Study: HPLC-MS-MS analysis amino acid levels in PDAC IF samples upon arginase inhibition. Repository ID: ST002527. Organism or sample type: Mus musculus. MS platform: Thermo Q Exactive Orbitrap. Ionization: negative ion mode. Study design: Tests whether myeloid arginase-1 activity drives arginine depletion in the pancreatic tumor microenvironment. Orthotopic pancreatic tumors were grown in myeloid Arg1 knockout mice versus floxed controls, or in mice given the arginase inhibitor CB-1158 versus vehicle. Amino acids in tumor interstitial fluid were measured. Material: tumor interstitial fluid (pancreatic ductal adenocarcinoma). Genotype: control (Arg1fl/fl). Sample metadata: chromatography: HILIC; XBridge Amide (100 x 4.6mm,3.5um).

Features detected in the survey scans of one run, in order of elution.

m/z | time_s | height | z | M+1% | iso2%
233.0459 | 353 | 2.0e4 | - | - | -
200.1293 | 355 | 2.0e5 | 1 | 10 | -
197.0222 | 355 | 1.6e5 | - | - | -
186.0561 | 355 | 1.1e5 | - | - | -
300.2002 | 355 | 4.3e4 | - | - | -
374.1459 | 355 | 3.7e4 | - | - | -
333.0467 | 355 | 3.1e4 | - | - | -
112.0122 | 355 | 2.7e4 | - | - | -
86.0252 | 355 | 2.5e4 | - | - | -
119.0393 | 355 | 2.5e4 | - | - | -
320.1748 | 355 | 2.0e4 | - | - | -
66.0178 | 356 | 8.3e4 | - | - | -
176.0718 | 356 | 4.3e4 | - | - | -
228.0515 | 357 | 3.9e4 | - | - | -
143.0463 | 357 | 2.7e4 | - | - | -
336.9710 | 357 | 2.5e4 | - | - | -
100.0403 | 357 | 2.1e4 | - | - | -
480.3098 | 359 | 5.3e5 | 1 | 24 | -
211.1340 | 359 | 2.4e5 | 1 | 9 | -
359.2918 | 359 | 1.6e5 | - | - | -
161.0456 | 359 | 1.5e5 | - | - | -
339.0725 | 359 | 9.1e4 | - | - | -
293.0545 | 359 | 8.5e4 | - | - | -
308.1002 | 359 | 6.4e4 | - | - | -
248.0788 | 359 | 6.0e4 | - | - | -
284.0555 | 359 | 5.1e4 | - | - | -
199.0193 | 359 | 4.7e4 | - | - | -
220.0178 | 359 | 3.3e4 | - | - | -
353.0518 | 359 | 2.8e4 | - | - | -
317.0994 | 359 | 2.6e4 | - | - | -
375.1849 | 359 | 2.6e4 | - | - | -
369.2288 | 360 | 5.1e5 | 1 | 23 | -
165.0558 | 360 | 4.4e5 | 1 | 8 | -
179.0350 | 360 | 2.0e5 | - | - | -
478.2941 | 360 | 1.4e5 | - | - | -
60.0191 | 360 | 6.1e4 | - | - | -
221.0667 | 360 | 5.7e4 | - | - | -
177.1650 | 360 | 5.0e4 | - | - | -
149.0244 | 360 | 4.0e4 | - | - | -
299.2230 | 360 | 3.3e4 | - | - | -
327.2178 | 360 | 3.2e4 | - | - | -
125.0246 | 360 | 2.5e4 | - | - | -
157.0441 | 360 | 1.9e4 | - | - | -
298.1847 | 362 | 1.2e5 | - | - | -
389.2104 | 362 | 9.1e4 | - | - | -
476.2784 | 362 | 8.3e4 | - | - | -
147.0664 | 362 | 7.9e4 | - | - | -
257.0779 | 362 | 6.3e4 | - | - | -
345.1560 | 362 | 5.2e4 | - | - | -
169.0872 | 362 | 5.2e4 | - | - | -
355.2498 | 362 | 3.1e4 | - | - | -
138.0562 | 362 | 2.4e4 | - | - | -
417.2932 | 362 | 2.3e4 | - | - | -
119.0394 | 362 | 2.3e4 | - | - | -
119.0315 | 362 | 2.1e4 | - | - | -
113.0550 | 362 | 1.9e4 | - | - | -
60.0045 | 362 | 1.8e4 | - | - | -
452.2787 | 363 | 3.3e5 | 1 | 22 | -
157.0870 | 363 | 2.9e5 | - | - | -
198.1137 | 363 | 2.4e5 | - | - | -
211.0725 | 363 | 8.2e4 | - | - | -
185.0821 | 363 | 6.3e4 | - | - | -
61.0202 | 363 | 5.3e4 | - | - | -
173.0456 | 363 | 4.3e4 | - | - | -
156.9845 | 363 | 4.3e4 | - | - | -
156.9857 | 363 | 3.8e4 | - | - | -
231.1236 | 363 | 3.7e4 | - | - | -
415.1399 | 363 | 3.2e4 | - | - | -
201.1244 | 363 | 2.7e4 | - | - | -
115.0594 | 363 | 2.7e4 | - | - | -
118.0412 | 363 | 2.1e4 | - | - | -
295.0457 | 365 | 1.8e5 | - | - | -
151.0514 | 365 | 1.2e5 | - | - | -
229.1445 | 365 | 1.1e5 | - | - | -
228.1604 | 365 | 7.4e4 | - | - | -
180.0380 | 365 | 4.2e4 | - | - | -
136.0405 | 365 | 3.7e4 | - | - | -
203.0331 | 365 | 2.7e4 | - | - | -
193.0717 | 365 | 2.6e4 | - | - | -
339.0025 | 365 | 2.5e4 | - | - | -
310.2106 | 365 | 2.1e4 | - | - | -
217.0117 | 365 | 2.0e4 | - | - | -
210.9895 | 366 | 1.0e5 | - | - | -
151.0401 | 366 | 9.7e4 | - | - | -
287.0021 | 366 | 6.5e4 | - | - | -
219.0069 | 366 | 3.2e4 | - | - | -
357.1414 | 366 | 2.8e4 | - | - | -
97.0407 | 366 | 2.1e4 | - | - | -
353.1105 | 368 | 1.4e5 | - | - | -
304.0788 | 368 | 8.1e4 | - | - | -
150.0562 | 368 | 4.6e4 | - | - | -
199.0975 | 368 | 4.6e4 | - | - | -
342.0946 | 368 | 4.5e4 | - | - | -
178.0671 | 368 | 3.8e4 | - | - | -
434.2667 | 368 | 3.1e4 | - | - | -
200.0026 | 368 | 3.0e4 | - | - | -
210.9725 | 368 | 2.7e4 | - | - | -
184.9527 | 369 | 9.8e4 | - | - | -
152.8514 | 369 | 5.5e4 | - | - | -
361.2027 | 369 | 3.2e4 | - | - | -
